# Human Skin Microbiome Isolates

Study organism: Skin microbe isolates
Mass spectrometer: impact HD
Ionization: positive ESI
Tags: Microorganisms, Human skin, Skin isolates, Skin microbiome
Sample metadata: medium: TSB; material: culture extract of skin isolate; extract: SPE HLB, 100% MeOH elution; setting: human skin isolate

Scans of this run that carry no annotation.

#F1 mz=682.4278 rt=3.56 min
[231.1555,100]; [185.1467,95]; [510.8006,82]; [86.0693,68]; [211.1279,58]; [511.3006,57]; [183.1309,53]; [213.1436,50]; [567.3438,46]; [441.3019,44]

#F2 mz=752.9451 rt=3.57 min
[360.1833,100]; [263.1262,31]; [361.1863,24]; [264.1294,6]; [751.4380,5]; [638.3525,4]; [362.1886,4]

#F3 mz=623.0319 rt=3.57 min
[540.0043,100]; [623.0315,91]; [477.9853,37]; [558.0150,33]; [475.9900,24]; [393.9641,23]; [455.9829,21]; [413.9707,17]; [415.9670,14]; [331.9440,13]

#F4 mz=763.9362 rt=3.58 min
[360.1833,100]; [707.3928,45]; [707.8938,39]; [263.1264,27]; [361.1869,25]; [211.1278,23]; [763.9336,22]; [708.3951,22]; [183.1309,21]; [70.0359,6]

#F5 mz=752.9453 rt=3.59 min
[360.1837,100]; [263.1262,35]; [361.1866,23]; [264.1295,6]; [751.4374,5]; [638.3513,5]; [362.1896,4]

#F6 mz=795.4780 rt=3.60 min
[795.4762,100]; [231.1553,72]; [280.1535,49]; [441.3020,49]; [211.1278,41]; [326.1613,39]; [86.0693,33]; [393.2432,33]; [183.1313,30]; [439.2500,29]

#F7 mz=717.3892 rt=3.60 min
[245.0994,100]; [409.2016,55]; [508.2729,51]; [583.3223,51]; [381.2055,24]; [169.1140,22]; [584.3251,20]; [455.2604,19]; [310.1289,15]; [410.2055,14]

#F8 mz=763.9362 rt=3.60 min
[360.1833,100]; [707.3929,44]; [707.8940,41]; [263.1263,27]; [361.1869,24]; [763.9350,21]; [708.3947,21]; [183.1307,20]; [211.1276,20]; [70.0359,7]

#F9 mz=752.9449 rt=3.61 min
[360.1835,100]; [263.1262,36]; [361.1866,25]; [264.1292,7]; [751.4370,6]; [638.3508,4]; [362.1896,3]

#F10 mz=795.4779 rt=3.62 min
[795.4761,100]; [231.1554,97]; [441.3015,58]; [211.1281,53]; [280.1541,52]; [86.0688,45]; [326.1607,43]; [439.2488,42]; [393.2429,42]; [183.1305,40]

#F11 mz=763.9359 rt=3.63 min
[360.1837,100]; [707.3931,45]; [707.8930,41]; [263.1264,28]; [361.1859,24]; [183.1309,22]; [708.3953,21]; [763.9343,20]; [211.1273,20]; [70.0359,7]

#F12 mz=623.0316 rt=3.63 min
[540.0041,100]; [623.0315,90]; [477.9851,39]; [558.0156,31]; [393.9642,23]; [475.9896,21]; [455.9827,21]; [413.9713,15]; [331.9445,13]; [415.9659,13]

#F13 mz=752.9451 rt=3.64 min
[360.1837,100]; [263.1263,38]; [361.1868,24]; [264.1301,7]; [751.4370,5]; [638.3507,4]; [362.1901,4]; [70.0359,3]

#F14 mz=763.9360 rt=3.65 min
[360.1836,100]; [707.3929,45]; [707.8924,43]; [263.1259,26]; [361.1867,24]; [211.1282,23]; [183.1305,22]; [763.9341,20]; [708.3937,18]; [708.8958,7]

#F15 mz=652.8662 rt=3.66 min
[409.2018,100]; [508.2731,77]; [583.3224,67]; [169.1142,61]; [381.2057,56]; [342.1727,48]; [116.0466,47]; [310.1301,45]; [455.2610,45]; [226.1041,28]

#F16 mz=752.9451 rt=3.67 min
[360.1834,100]; [263.1259,38]; [361.1866,25]; [264.1293,6]; [751.4367,4]; [638.3510,4]; [362.1890,4]; [459.2556,3]; [70.0358,3]

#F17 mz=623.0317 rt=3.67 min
[540.0036,100]; [623.0314,91]; [477.9858,39]; [558.0156,32]; [393.9636,24]; [475.9895,21]; [455.9826,18]; [413.9713,16]; [415.9659,13]; [331.9448,13]

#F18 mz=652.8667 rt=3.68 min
[409.2010,100]; [508.2733,73]; [583.3224,71]; [169.1145,66]; [455.2610,62]; [342.1719,55]; [116.0462,52]; [381.2062,49]; [310.1288,38]; [245.1029,38]

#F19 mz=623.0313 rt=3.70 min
[540.0038,100]; [623.0319,92]; [477.9854,38]; [558.0148,31]; [393.9635,23]; [475.9886,22]; [455.9822,19]; [413.9709,15]; [415.9672,13]; [331.9446,11]

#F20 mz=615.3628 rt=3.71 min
[342.1718,100]; [120.0570,77]; [116.0463,77]; [583.3203,75]; [455.2611,64]; [227.0894,51]; [70.0365,45]; [183.1317,43]; [245.1142,41]; [169.1145,38]

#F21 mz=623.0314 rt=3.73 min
[540.0045,100]; [623.0320,94]; [477.9857,40]; [558.0155,32]; [393.9644,24]; [475.9899,22]; [455.9825,20]; [415.9664,14]; [413.9717,14]; [331.9444,12]

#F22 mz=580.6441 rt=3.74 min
[169.1141,100]; [86.0691,78]; [231.1559,48]; [70.0361,47]; [424.2063,39]; [118.0625,32]; [500.2838,31]; [167.0625,29]; [195.0587,28]; [338.1259,26]

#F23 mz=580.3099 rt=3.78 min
[169.1139,100]; [86.0694,82]; [70.0359,48]; [231.1551,39]; [118.0629,34]; [197.1120,30]; [500.2850,27]; [338.1258,22]; [424.2058,22]; [241.0683,21]

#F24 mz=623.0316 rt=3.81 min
[540.0042,100]; [623.0316,97]; [477.9857,41]; [558.0150,34]; [475.9897,23]; [393.9636,23]; [455.9830,22]; [415.9670,15]; [413.9706,14]; [331.9440,13]

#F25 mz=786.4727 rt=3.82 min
[231.1548,100]; [86.0696,67]; [211.1277,60]; [441.3016,55]; [183.1308,53]; [393.2444,45]; [478.2618,38]; [421.2396,33]; [70.0359,30]; [566.3194,29]

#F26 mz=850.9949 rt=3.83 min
[437.1979,100]; [169.1144,60]; [231.1553,60]; [409.2021,60]; [338.1273,44]; [441.3018,41]; [550.2859,40]; [211.1283,31]; [183.1309,25]; [438.2007,23]

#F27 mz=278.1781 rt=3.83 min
[191.0680,100]; [233.1177,75]; [218.0928,69]; [117.0458,69]; [205.0840,62]; [105.0447,51]; [91.0273,45]; [179.0667,39]; [155.0653,38]; [204.0759,33]

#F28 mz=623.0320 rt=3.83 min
[540.0043,100]; [623.0319,94]; [477.9854,39]; [558.0154,34]; [475.9896,24]; [393.9636,24]; [455.9832,21]; [413.9702,16]; [415.9656,14]; [331.9451,14]

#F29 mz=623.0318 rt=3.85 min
[540.0037,100]; [623.0317,88]; [477.9857,41]; [558.0147,33]; [475.9891,25]; [393.9637,24]; [455.9828,20]; [413.9708,17]; [415.9666,15]; [331.9446,14]

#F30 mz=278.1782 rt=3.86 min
[191.0672,100]; [233.1171,71]; [117.0457,65]; [218.0924,64]; [105.0449,56]; [91.0273,50]; [205.0838,45]; [204.0754,33]; [203.0686,31]; [179.0666,30]

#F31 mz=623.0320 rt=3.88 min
[540.0040,100]; [623.0317,86]; [477.9862,39]; [558.0150,34]; [393.9637,26]; [475.9895,24]; [455.9828,23]; [413.9710,16]; [331.9439,15]; [415.9665,14]

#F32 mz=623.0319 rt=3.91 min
[540.0042,100]; [623.0314,81]; [477.9852,42]; [558.0145,33]; [393.9638,28]; [475.9899,25]; [455.9830,21]; [413.9706,17]; [331.9441,14]; [415.9670,14]

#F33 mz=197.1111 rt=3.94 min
[154.0536,100]; [70.0362,49]; [124.0889,48]; [169.1150,32]; [197.1111,31]; [98.0337,30]; [132.9359,17]; [98.9493,15]; [72.0515,13]; [153.0475,13]

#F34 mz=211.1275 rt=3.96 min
[154.0526,100]; [138.1055,92]; [211.1274,87]; [98.0337,59]; [70.0364,45]; [183.1302,39]; [114.0672,36]; [86.0689,17]; [155.1327,15]; [122.9990,14]

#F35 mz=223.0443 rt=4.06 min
[208.9951,100]; [207.0164,53]; [190.9838,53]; [130.9807,18]; [209.9968,15]; [98.9480,11]; [192.9867,10]; [148.9946,10]; [210.9938,9]; [169.0144,8]

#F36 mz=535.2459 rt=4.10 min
[535.2457,100]; [526.2394,23]; [526.7328,16]; [263.1264,16]; [129.0792,15]; [504.2248,12]; [511.2361,12]; [110.0480,11]; [120.0573,10]; [521.2431,10]

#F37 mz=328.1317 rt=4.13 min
[268.1074,100]; [298.1198,93]; [238.0969,42]; [208.0817,17]; [245.1036,15]; [328.1320,14]; [275.1158,12]; [239.0996,10]; [209.0890,7]; [215.0885,5]

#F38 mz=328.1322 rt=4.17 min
[298.1208,100]; [268.1073,87]; [238.0945,57]; [113.0359,20]; [275.1154,17]; [245.1043,14]; [259.1022,13]; [257.1022,13]; [227.0900,10]; [215.0965,10]

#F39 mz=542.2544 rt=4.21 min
[542.2532,100]; [533.7476,23]; [533.2493,20]; [534.2525,15]; [520.7404,12]; [528.2568,11]; [129.0782,11]; [520.2389,10]; [120.0562,8]; [527.2472,7]

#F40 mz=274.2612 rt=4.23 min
[274.2613,100]; [256.2516,23]; [88.0485,16]; [106.0607,12]; [102.0658,7]; [230.2308,6]; [257.2537,4]; [91.0274,4]; [105.0456,3]; [191.0706,3]

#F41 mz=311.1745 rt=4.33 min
[209.1002,100]; [237.0963,28]; [153.0335,22]; [191.0875,20]; [111.0196,18]; [210.1037,10]; [181.0313,9]; [181.1026,8]; [130.9777,8]; [163.0923,8]

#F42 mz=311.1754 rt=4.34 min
[209.1008,100]; [153.0344,21]; [191.0897,16]; [237.0946,14]; [210.1053,11]; [111.0198,10]; [181.1045,4]; [205.0242,4]; [163.0909,4]; [148.9922,3]

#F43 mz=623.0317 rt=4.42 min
[540.0038,100]; [623.0317,84]; [477.9844,39]; [558.0148,31]; [475.9896,25]; [393.9644,24]; [455.9826,21]; [413.9717,16]; [331.9443,15]; [415.9672,15]

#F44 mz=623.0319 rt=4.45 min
[540.0038,100]; [623.0320,83]; [477.9855,41]; [558.0152,32]; [393.9639,26]; [475.9898,23]; [455.9820,22]; [415.9672,15]; [413.9710,14]; [331.9446,14]

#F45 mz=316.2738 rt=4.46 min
[268.0832,100]; [212.0907,18]; [256.2493,16]; [269.0871,13]; [286.0968,12]; [184.0933,9]; [130.9801,5]; [316.2727,5]; [87.0180,5]; [148.9913,4]

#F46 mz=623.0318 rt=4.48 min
[540.0039,100]; [623.0317,84]; [477.9861,40]; [558.0153,32]; [393.9638,26]; [475.9896,24]; [455.9829,21]; [413.9707,17]; [331.9440,13]; [415.9668,12]

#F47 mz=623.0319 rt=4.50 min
[540.0042,100]; [623.0317,84]; [477.9858,40]; [558.0150,33]; [393.9637,25]; [475.9895,23]; [455.9827,22]; [413.9707,16]; [331.9446,15]; [415.9669,14]

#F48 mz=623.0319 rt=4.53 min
[540.0033,100]; [623.0319,85]; [477.9854,37]; [558.0149,35]; [475.9897,24]; [393.9639,24]; [455.9826,22]; [413.9706,16]; [331.9446,14]; [415.9665,14]

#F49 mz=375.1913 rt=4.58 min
[375.1909,100]; [358.1878,96]; [343.1637,63]; [211.0625,21]; [344.1660,21]; [359.1907,21]; [319.1254,10]; [179.0329,10]; [360.1877,7]; [302.1218,7]

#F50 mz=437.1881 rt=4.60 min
[397.1743,100]; [437.1870,94]; [398.1786,41]; [415.1882,25]; [435.2672,13]; [375.1927,10]; [129.0796,8]; [120.0575,8]; [399.1653,7]; [183.1307,7]

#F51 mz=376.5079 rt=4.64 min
[358.1884,100]; [343.1652,37]; [148.9905,26]; [359.1895,26]; [130.9800,24]; [223.0332,15]; [211.0619,14]; [167.0046,13]; [319.1287,12]; [318.2341,9]

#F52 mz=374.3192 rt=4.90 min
[255.2190,100]; [148.9906,40]; [130.9782,23]; [167.0035,16]; [223.0334,15]; [256.2234,14]; [95.0619,8]; [315.1444,7]; [112.9684,6]; [174.9717,5]

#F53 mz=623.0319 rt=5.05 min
[540.0037,100]; [623.0317,82]; [477.9856,40]; [558.0142,32]; [475.9893,24]; [393.9641,24]; [455.9820,22]; [413.9708,16]; [415.9661,14]; [331.9448,13]

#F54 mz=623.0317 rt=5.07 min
[540.0042,100]; [623.0323,80]; [477.9859,39]; [558.0150,33]; [393.9641,27]; [475.9905,24]; [455.9825,23]; [413.9712,17]; [415.9670,15]; [331.9446,14]

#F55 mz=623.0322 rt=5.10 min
[540.0040,100]; [623.0316,91]; [477.9850,42]; [558.0143,37]; [393.9639,28]; [455.9835,24]; [475.9895,23]; [413.9709,16]; [415.9660,15]; [331.9445,14]

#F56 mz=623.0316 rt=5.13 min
[540.0035,100]; [623.0314,86]; [477.9847,40]; [558.0144,34]; [393.9640,27]; [475.9889,25]; [455.9827,24]; [413.9708,17]; [331.9448,14]; [415.9663,14]

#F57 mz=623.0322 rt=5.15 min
[540.0038,100]; [623.0315,90]; [477.9855,42]; [558.0142,33]; [393.9632,25]; [475.9889,23]; [455.9831,21]; [413.9707,16]; [415.9669,14]; [331.9449,14]

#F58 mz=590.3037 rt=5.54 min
[311.2832,100]; [312.2885,22]; [510.3422,5]

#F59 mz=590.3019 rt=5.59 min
[311.2831,100]; [312.2860,19]; [244.0727,4]; [313.2888,4]; [310.2990,3]

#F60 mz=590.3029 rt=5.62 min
[311.2852,100]; [312.2903,21]; [510.3413,8]

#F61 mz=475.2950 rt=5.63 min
[307.0984,100]; [251.0323,99]; [363.1653,80]; [308.1008,24]; [252.0367,17]; [364.1720,11]; [419.2285,8]; [147.0971,6]; [473.3357,6]

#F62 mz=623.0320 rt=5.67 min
[540.0040,100]; [623.0317,91]; [477.9855,39]; [558.0154,32]; [393.9644,27]; [475.9893,24]; [455.9826,22]; [413.9710,16]; [331.9451,15]; [415.9676,12]

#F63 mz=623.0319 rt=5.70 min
[540.0037,100]; [623.0311,86]; [477.9856,39]; [558.0143,34]; [393.9639,27]; [475.9893,26]; [455.9823,22]; [415.9658,16]; [413.9708,16]; [331.9456,15]

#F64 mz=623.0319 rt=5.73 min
[540.0039,100]; [623.0318,89]; [477.9858,36]; [558.0153,34]; [475.9898,23]; [455.9829,23]; [393.9631,22]; [415.9673,15]; [413.9715,14]; [331.9438,13]

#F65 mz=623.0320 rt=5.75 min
[540.0040,100]; [623.0314,86]; [477.9853,43]; [558.0149,35]; [475.9886,26]; [393.9641,24]; [455.9828,23]; [413.9709,18]; [415.9661,16]; [331.9448,15]

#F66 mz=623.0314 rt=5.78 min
[540.0043,100]; [623.0313,93]; [477.9863,38]; [558.0151,33]; [475.9896,27]; [393.9641,25]; [455.9829,24]; [413.9697,18]; [331.9445,17]; [415.9669,14]

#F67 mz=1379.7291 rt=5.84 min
[338.1002,100]; [162.0564,83]; [676.1951,61]; [528.4976,61]; [126.0318,26]; [510.4853,25]; [320.0874,18]; [529.4994,18]; [339.1035,15]; [704.5295,13]

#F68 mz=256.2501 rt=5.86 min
[256.2500,100]; [88.0495,19]; [102.0654,17]; [116.0828,7]; [186.1679,5]

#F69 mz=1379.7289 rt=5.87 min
[338.0997,100]; [162.0558,83]; [676.1910,53]; [528.4974,52]; [510.4826,27]; [126.0325,26]; [704.5359,20]; [529.5001,18]; [677.1973,18]; [320.0898,18]

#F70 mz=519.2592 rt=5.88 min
[519.2564,100]; [251.0350,6]; [307.0957,5]; [363.1626,5]

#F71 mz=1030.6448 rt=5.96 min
[1030.6479,100]

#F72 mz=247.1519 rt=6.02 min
[124.0634,100]; [148.0663,26]; [120.0575,13]; [154.0555,12]; [98.0342,10]; [125.0658,7]; [165.0976,6]; [107.0373,6]; [149.0647,4]

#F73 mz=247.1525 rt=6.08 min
[124.0640,100]; [148.0657,22]; [165.0944,11]; [120.0562,8]; [103.0277,6]; [154.0513,6]; [125.0670,5]; [83.0327,4]; [107.0332,4]

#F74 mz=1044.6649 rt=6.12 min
[1044.6610,100]; [528.5005,3]

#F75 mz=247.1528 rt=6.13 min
[124.0636,100]; [148.0661,28]; [120.0570,17]; [154.0523,10]; [107.0351,5]; [98.0352,4]; [153.0452,4]; [165.0937,4]

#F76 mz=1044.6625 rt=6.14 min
[1044.6630,100]; [312.7581,1]; [707.4311,1]

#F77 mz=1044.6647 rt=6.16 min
[1044.6639,100]; [707.4382,1]

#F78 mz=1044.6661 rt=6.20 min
[1044.6656,100]

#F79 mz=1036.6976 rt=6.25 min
[685.4505,100]; [1036.6980,89]; [686.4532,50]; [441.2657,49]; [483.3418,35]; [227.1597,35]; [352.2410,30]; [465.3248,28]; [328.1759,26]; [342.1930,23]

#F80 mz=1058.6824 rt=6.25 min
[1058.6804,100]; [707.4419,2]; [814.4965,1]; [509.4532,1]; [440.3082,1]

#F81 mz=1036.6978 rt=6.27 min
[685.4497,100]; [1036.6975,83]; [441.2664,53]; [686.4531,43]; [483.3380,28]; [227.1606,28]; [328.1761,27]; [465.3282,25]; [352.2406,23]; [596.4250,23]

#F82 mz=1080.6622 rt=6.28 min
[1080.6595,100]; [1062.6265,5]

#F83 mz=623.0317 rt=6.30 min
[540.0040,100]; [623.0311,85]; [477.9853,41]; [558.0153,31]; [475.9901,26]; [393.9641,25]; [455.9827,20]; [413.9702,14]; [331.9437,14]; [415.9671,13]

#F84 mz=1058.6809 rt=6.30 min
[1058.6798,100]; [707.4407,2]

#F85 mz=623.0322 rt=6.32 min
[540.0039,100]; [623.0318,99]; [477.9855,38]; [558.0160,35]; [475.9889,25]; [393.9640,25]; [455.9833,25]; [331.9438,16]; [415.9663,15]; [413.9710,14]

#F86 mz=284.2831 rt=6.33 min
[284.2834,100]; [116.0818,7]; [88.0486,7]; [85.0735,6]; [83.0577,6]; [100.0516,5]; [130.0978,5]; [109.0757,5]; [172.1515,5]; [102.0650,4]

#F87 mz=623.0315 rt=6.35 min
[540.0037,100]; [623.0318,87]; [477.9852,42]; [558.0143,32]; [475.9899,25]; [393.9641,24]; [455.9834,22]; [413.9716,16]; [331.9437,14]; [415.9668,13]

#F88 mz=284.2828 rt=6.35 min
[284.2827,100]; [102.0652,12]; [88.0483,7]; [100.0498,6]; [81.0402,5]; [121.0794,4]; [83.0570,4]

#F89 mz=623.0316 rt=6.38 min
[540.0043,100]; [623.0322,89]; [477.9855,41]; [558.0147,36]; [393.9637,26]; [475.9897,26]; [455.9825,24]; [413.9702,17]; [415.9676,16]; [331.9443,14]

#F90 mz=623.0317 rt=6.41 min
[540.0041,100]; [623.0323,81]; [477.9857,39]; [558.0157,36]; [475.9898,27]; [393.9643,24]; [455.9833,21]; [413.9711,17]; [331.9445,16]; [415.9654,15]

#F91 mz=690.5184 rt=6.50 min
[496.4698,100]; [497.4764,35]; [270.2676,33]; [252.2551,25]; [514.4767,18]; [244.2107,13]; [478.4590,12]; [515.4851,12]; [687.4354,11]; [498.4690,8]

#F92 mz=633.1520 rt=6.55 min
[633.1495,100]; [357.0587,4]; [631.4737,4]; [284.9997,4]

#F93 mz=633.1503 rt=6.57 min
[633.1485,100]; [357.0598,8]; [284.9985,5]; [631.4868,4]; [355.0638,3]; [223.0497,3]; [301.0457,3]; [631.4558,2]; [225.0258,2]; [356.0659,2]

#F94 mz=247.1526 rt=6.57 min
[124.0631,100]; [148.0664,36]; [165.0921,11]; [107.0363,10]; [120.0566,6]; [125.0699,4]; [83.0319,4]; [154.0540,4]; [66.0047,3]

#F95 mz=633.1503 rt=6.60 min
[633.1506,100]; [357.0615,6]; [355.0598,5]; [299.0498,4]; [300.0498,4]; [284.9966,3]; [225.0394,3]; [356.0553,3]; [223.0472,3]; [329.2321,3]

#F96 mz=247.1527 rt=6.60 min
[124.0637,100]; [148.0649,22]; [165.0928,12]; [120.0572,7]; [107.0375,6]; [125.0661,5]; [154.0502,3]

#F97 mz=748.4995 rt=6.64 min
[748.4984,100]; [730.4890,8]; [194.9838,3]; [731.4880,2]; [572.4599,2]; [745.5047,2]; [116.9678,1]; [184.8719,1]; [104.9684,1]; [573.4495,1]

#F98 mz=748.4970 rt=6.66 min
[748.4971,100]; [730.4818,7]; [194.9846,4]; [576.4908,4]; [577.5058,2]; [346.2610,2]; [731.4899,2]; [160.9612,1]; [688.4741,1]; [220.9872,1]

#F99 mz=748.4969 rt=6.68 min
[748.4967,100]; [576.4946,34]; [577.5004,9]; [730.4892,8]; [194.9858,5]; [731.4890,3]; [160.9641,2]; [510.4836,2]; [220.9898,2]; [688.4749,2]

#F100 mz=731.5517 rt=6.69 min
[536.5016,100]; [728.5228,34]; [537.5054,32]; [310.3005,24]; [554.5126,22]; [292.2893,20]; [244.2132,15]; [518.4922,9]; [552.4890,9]; [555.5175,8]
